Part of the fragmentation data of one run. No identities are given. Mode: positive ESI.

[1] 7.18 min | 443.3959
170.1542 100
339.3011 49
443.3961 10

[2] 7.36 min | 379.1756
93.0701 41
95.0492 42
95.0856 46
105.0699 39
107.0856 54
109.0649 40
119.0857 62
135.0808 52
145.1015 44
147.0803 40
151.0757 43
157.1013 44
163.0755 39
171.1168 42
177.0910 43
191.1066 40
217.1224 42
255.1387 41
259.1332 75
269.1537 40
283.1693 51
301.1437 59
315.1597 39
319.1544 66
343.1908 39
361.1641 56
361.2028 51
362.1678 100

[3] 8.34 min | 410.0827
81.0700 35
95.0858 35
97.0648 32
107.0857 55
109.0649 41
119.0856 41
123.0806 43
125.0960 66
135.0806 35
137.0961 35
165.0912 61
183.1020 96
187.1116 32
197.1171 34
315.1593 52
329.1742 32
329.2115 38
333.1698 42
343.1555 40
343.1886 37
347.1851 57
357.2065 48
361.1645 55
361.2026 31
365.0257 31
375.1799 100
375.2179 70
393.1887 75

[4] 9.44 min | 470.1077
81.0701 66
93.0701 63
95.0492 100
95.0857 87
97.0649 64
99.0443 52
104.1071 59
105.0703 58
107.0857 85
109.0650 87
109.1015 66
113.0963 58
119.0856 67
121.0648 61
123.0805 68
133.1012 64
135.0805 52
137.0965 53
145.1019 54
149.0965 58
151.1117 61
155.1069 89
161.0965 66
165.0912 57
173.0963 60
179.1068 84
183.1017 61
184.0734 60

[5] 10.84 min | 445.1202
81.0700 30
91.8928 26
95.0855 27
107.0852 21
109.0996 16
110.9861 15
233.9856 17
327.2972 21
338.2389 21
340.0794 19
359.0271 27
364.2565 34
395.2267 20
396.2831 26
443.2014 21
445.1221 100

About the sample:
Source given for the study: Ocean Environmental Samples
Acquired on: Q Exactive
Method: Q Exactive LC-MS
Study: 220420 PlumesBlooms EnvMetabOrbi
Keywords: Ocean
